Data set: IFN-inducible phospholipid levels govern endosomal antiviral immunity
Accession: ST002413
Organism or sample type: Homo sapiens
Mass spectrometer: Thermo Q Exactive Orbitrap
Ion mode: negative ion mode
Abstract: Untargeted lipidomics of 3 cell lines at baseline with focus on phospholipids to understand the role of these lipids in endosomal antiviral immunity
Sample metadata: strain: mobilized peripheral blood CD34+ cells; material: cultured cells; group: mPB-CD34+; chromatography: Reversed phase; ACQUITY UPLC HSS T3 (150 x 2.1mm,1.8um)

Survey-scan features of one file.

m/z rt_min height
521.329 9.48 5.4e3
655.394 9.48 5.3e3
487.330 9.48 5.0e3
409.147 9.48 5.0e3
269.152 9.48 4.9e3
284.992 9.48 4.6e3
257.213 9.48 4.2e3
489.303 9.48 4.1e3
422.081 9.49 6.3e3
238.871 9.49 4.9e3
181.087 9.49 4.6e3
186.122 9.49 4.5e3
255.089 9.49 4.2e3
511.148 9.50 4.8e3
172.098 9.50 4.7e3
223.020 9.50 4.4e3
203.033 9.50 4.2e3
439.127 9.50 4.0e3
201.941 9.50 3.8e3
353.202 9.51 5.3e3
205.928 9.51 4.7e3
464.316 9.52 1.3e4
196.025 9.52 5.1e3
311.136 9.52 4.2e3
255.216 9.52 4.1e3
660.371 9.52 4.1e3
169.098 9.52 4.0e3
228.169 9.53 5.7e3
199.098 9.53 5.5e3
455.252 9.55 1.3e4
325.169 9.55 5.3e3
160.979 9.55 5.2e3
1380.995 9.55 5.2e3
684.319 9.55 4.9e3
305.024 9.55 3.9e3
411.350 9.56 7.2e3
553.179 9.56 6.0e3
473.244 9.56 5.5e3
243.161 9.56 5.5e3
596.135 9.56 5.5e3
189.861 9.56 5.2e3
255.161 9.56 4.3e3
403.197 9.56 4.0e3
172.142 9.57 5.4e3
158.090 9.57 4.7e3
387.116 9.57 4.7e3
168.103 9.57 4.7e3
157.872 9.57 4.5e3
209.155 9.57 4.3e3
295.139 9.59 5.7e3
432.196 9.59 5.6e3
313.240 9.59 4.4e3
536.168 9.60 2.4e4
449.272 9.60 7.2e3
160.072 9.60 6.4e3
616.322 9.60 5.2e3
182.950 9.60 4.3e3
804.579 9.61 5.0e3
167.071 9.61 4.4e3
234.873 9.63 4.7e3
205.928 9.63 4.6e3
153.066 9.63 4.3e3
237.150 9.63 4.2e3
216.014 9.63 3.8e3
725.427 9.63 6.3e3
161.937 9.63 4.5e3
159.066 9.65 4.8e3
180.879 9.66 6.3e3
385.173 9.66 5.8e3
367.360 9.66 5.1e3
660.370 9.66 4.7e3
224.933 9.66 4.4e3
567.392 9.66 3.9e3
303.234 9.67 6.5e3
223.029 9.67 6.4e3
533.194 9.67 5.6e3
365.269 9.67 5.5e3
240.925 9.67 5.1e3
288.949 9.67 4.5e3
311.189 9.67 4.4e3
178.880 9.68 1.4e4
195.139 9.68 5.5e3
473.245 9.68 5.5e3
524.095 9.68 5.4e3
192.103 9.68 5.0e3
207.139 9.68 4.4e3
437.109 9.69 6.5e3
1105.970 9.69 5.9e3
520.179 9.69 5.7e3
467.306 9.69 4.9e3
258.902 9.69 4.7e3
403.197 9.69 4.5e3
350.042 9.69 4.1e3
474.340 9.70 6.3e3
639.183 9.70 6.0e3
157.901 9.72 6.3e3
230.987 9.72 4.9e3
205.160 9.73 5.3e3
506.150 9.73 4.9e3
237.150 9.73 4.6e3
781.572 9.73 4.6e3
238.871 9.73 4.5e3
338.241 9.73 4.2e3
248.974 9.74 2.7e4
235.135 9.74 4.9e3
191.858 9.74 4.8e3
257.213 9.74 4.1e3
760.383 9.74 4.1e3
466.262 9.75 9.8e3
575.186 9.75 6.0e3
230.140 9.75 5.9e3
243.161 9.75 5.4e3
223.134 9.75 5.2e3
268.237 9.75 4.5e3
311.137 9.75 4.3e3
820.646 9.75 4.2e3
651.342 9.75 3.9e3
666.361 9.77 4.9e3
708.530 9.77 4.8e3
203.991 9.77 4.4e3
722.457 9.77 4.2e3
551.340 9.78 1.7e4
330.965 9.78 3.8e3
580.214 9.79 9.8e3
522.325 9.79 6.0e3
847.629 9.79 5.5e3
253.146 9.79 5.0e3
155.107 9.79 4.9e3
158.939 9.79 4.7e3
353.202 9.79 4.2e3
232.062 9.79 4.2e3
180.859 9.81 5.8e3
608.368 9.81 5.6e3
439.286 9.81 5.1e3
156.066 9.82 4.1e3
513.382 9.83 8.9e3
229.182 9.83 5.2e3
238.949 9.83 4.1e3
841.507 9.84 1.4e4
453.306 9.84 7.0e3
279.165 9.84 4.2e3
333.282 9.86 1.3e4
490.299 9.86 7.7e3
583.300 9.86 4.7e3
437.290 9.87 8.8e3
296.224 9.87 6.0e3
248.583 9.87 5.6e3
178.943 9.87 4.8e3
181.098 9.87 4.3e3
537.324 9.88 3.5e4
555.318 9.88 1.8e4
651.302 9.88 9.0e3
489.345 9.88 8.9e3
492.321 9.88 7.4e3
683.477 9.88 7.4e3
552.343 9.88 6.6e3
684.319 9.88 4.8e3
373.012 9.88 4.5e3
575.352 9.90 1.6e4
342.200 9.90 5.8e3
454.107 9.90 4.4e3
237.150 9.90 4.3e3
368.249 9.91 8.9e3
235.135 9.91 6.0e3
691.540 9.91 5.6e3
161.894 9.91 5.1e3
256.960 9.91 4.8e3
621.192 9.91 4.7e3
214.153 9.91 4.5e3
257.177 9.92 7.2e3
404.106 9.92 6.2e3
155.107 9.92 5.2e3
311.189 9.92 4.9e3
426.138 9.92 4.8e3
475.324 9.93 2.5e4
299.161 9.93 5.4e3
847.630 9.93 4.2e3
521.330 9.94 3.3e4
559.357 9.94 1.9e4
507.375 9.94 1.2e4
295.139 9.94 5.3e3
543.164 9.94 4.7e3
191.946 9.94 4.4e3
295.265 9.95 2.2e4
535.345 9.95 1.6e4
635.307 9.95 1.0e4
571.385 9.95 8.1e3
465.129 9.96 8.0e3
660.369 9.96 6.6e3
339.328 9.96 5.8e3
325.313 9.96 5.2e3
192.103 9.96 4.2e3
817.507 9.98 3.1e4
333.282 9.98 2.7e4
271.942 9.98 6.1e3
183.114 9.98 5.5e3
235.980 9.98 5.4e3
178.943 9.98 4.4e3
168.103 10.00 4.8e3
643.322 10.00 4.7e3
215.129 10.00 4.6e3
313.080 10.01 1.2e4
183.005 10.01 8.9e3
255.248 10.01 7.4e3
553.179 10.01 6.4e3
651.343 10.01 5.4e3
279.165 10.01 5.1e3
395.132 10.01 4.7e3
418.216 10.01 4.7e3
486.304 10.03 1.1e4
223.029 10.03 6.4e3
342.201 10.03 5.2e3
467.110 10.03 4.9e3
192.959 10.03 4.2e3
257.926 10.04 8.7e3
1165.991 10.04 7.8e3
197.021 10.04 7.0e3
205.160 10.04 5.1e3
653.466 10.06 8.0e3
240.926 10.06 6.4e3
223.935 10.06 6.3e3
385.141 10.06 5.8e3
527.398 10.07 2.2e4
493.366 10.07 1.2e4
269.152 10.07 8.1e3
330.965 10.07 6.6e3
193.927 10.07 6.2e3
567.393 10.07 5.8e3
367.360 10.07 5.5e3
820.645 10.07 5.0e3
241.120 10.07 4.7e3
621.192 10.07 4.7e3
181.098 10.07 4.6e3
697.492 10.09 1.7e4
1105.970 10.09 9.4e3
793.505 10.09 9.1e3
255.136 10.09 6.8e3
371.126 10.09 6.2e3
153.066 10.09 5.0e3
157.011 10.09 4.8e3
186.158 10.09 4.4e3
248.583 10.10 4.7e3
238.970 10.10 4.5e3
1280.002 10.11 1.2e4
313.932 10.11 8.3e3
489.192 10.11 7.6e3
238.949 10.11 6.4e3
158.939 10.13 4.5e3
383.355 10.14 1.3e4
494.214 10.14 8.8e3
385.173 10.14 6.9e3
474.340 10.14 6.5e3
248.961 10.14 5.3e3
301.240 10.14 5.2e3
635.208 10.14 5.0e3
201.848 10.15 5.6e3
255.248 10.16 8.2e3
495.306 10.19 3.1e4
519.350 10.19 2.9e4
579.217 10.19 1.9e4
599.252 10.19 1.1e4
1305.957 10.19 9.3e3
344.981 10.19 8.0e3
230.987 10.19 7.2e3
631.350 10.19 6.4e3
395.132 10.19 5.8e3
203.991 10.19 5.4e3
229.182 10.19 5.3e3
161.936 10.19 5.0e3
311.189 10.19 4.7e3
1205.964 10.21 9.1e3
222.952 10.21 7.2e3
223.935 10.21 7.0e3
656.193 10.21 6.5e3
422.082 10.21 6.1e3
180.973 10.21 5.5e3
818.596 10.21 4.6e3
585.401 10.23 1.6e4
507.382 10.23 1.3e4
206.007 10.23 8.5e3
289.947 10.23 7.6e3
172.994 10.23 6.5e3
167.082 10.23 6.3e3
302.965 10.23 6.0e3
698.444 10.23 5.4e3
285.208 10.23 5.4e3
172.106 10.23 5.3e3
446.358 10.23 5.2e3
288.949 10.25 7.4e3
639.434 10.25 7.4e3
163.087 10.25 6.1e3
353.202 10.25 6.0e3
256.960 10.25 5.7e3
578.216 10.27 3.7e4
819.522 10.27 2.1e4
328.185 10.27 6.7e3
417.182 10.27 6.0e3
683.317 10.29 1.2e4
541.308 10.29 1.0e4
219.978 10.29 1.0e4
269.177 10.29 6.8e3
535.388 10.31 9.8e3
657.508 10.34 3.7e4
460.226 10.34 3.5e4
441.255 10.34 3.1e4
384.217 10.34 3.1e4
561.225 10.34 3.0e4
685.405 10.34 2.7e4
501.244 10.34 2.5e4
431.196 10.34 2.2e4
527.216 10.34 2.2e4
617.425 10.34 2.2e4
462.203 10.34 2.2e4
426.203 10.34 2.1e4
461.223 10.34 2.1e4
799.493 10.34 2.1e4
453.221 10.34 1.9e4
421.301 10.34 1.9e4
565.381 10.34 1.7e4
575.241 10.34 1.6e4
881.522 10.34 1.6e4
463.201 10.34 1.5e4
561.489 10.34 1.5e4
645.456 10.34 1.5e4
528.215 10.34 1.5e4
432.195 10.34 1.4e4
449.231 10.34 1.4e4
631.441 10.34 1.4e4
514.199 10.34 1.4e4
518.235 10.34 1.1e4
190.099 10.34 1.0e4
440.154 10.34 9.1e3
575.186 10.34 8.9e3
718.336 10.34 8.9e3
208.935 10.34 8.7e3
227.129 10.34 7.0e3
519.393 10.34 6.9e3
199.098 10.34 6.9e3
919.604 10.34 6.6e3
436.231 10.36 3.3e4
389.280 10.36 2.6e4
423.228 10.36 2.5e4
465.177 10.36 2.4e4
515.259 10.36 2.1e4
447.208 10.36 1.8e4
316.892 10.36 1.6e4
240.871 10.36 1.3e4
232.925 10.36 1.3e4
423.184 10.36 1.2e4
444.230 10.36 1.0e4
235.954 10.36 9.4e3
176.083 10.36 7.0e3
556.226 10.36 6.3e3
160.072 10.38 7.2e3
299.160 10.38 6.4e3
172.958 10.41 1.5e4
562.226 10.41 1.3e4
722.456 10.41 6.2e3
832.611 10.43 2.2e4
208.940 10.43 7.0e3
164.895 10.43 5.6e3
383.355 10.45 1.6e4
405.225 10.45 8.3e3
288.949 10.45 6.6e3
795.522 10.48 3.2e4
497.301 10.48 2.6e4
715.570 10.48 1.2e4
1305.958 10.48 9.3e3
316.922 10.48 8.2e3
250.146 10.50 6.1e3
196.994 10.52 1.0e4
420.325 10.52 9.9e3
289.947 10.52 7.8e3
510.351 10.52 6.9e3
492.167 10.55 6.9e3
198.942 10.55 6.8e3
358.997 10.55 6.3e3
236.931 10.55 5.3e3
846.626 10.57 1.4e4
806.593 10.57 7.5e3
788.548 10.57 7.3e3
191.858 10.57 6.8e3
155.874 10.57 6.1e3
907.539 10.58 2.4e4
239.166 10.60 7.9e3
171.066 10.60 7.6e3
325.168 10.60 5.0e3
201.906 10.62 2.6e4
551.197 10.62 9.2e3
454.107 10.62 7.8e3
176.826 10.62 7.2e3
325.313 10.62 6.9e3
405.306 10.65 1.9e4
162.019 10.65 9.1e3
296.224 10.65 7.0e3
215.166 10.65 7.0e3
253.182 10.65 6.2e3
694.639 10.67 8.8e3
418.216 10.67 7.7e3
211.920 10.67 7.1e3
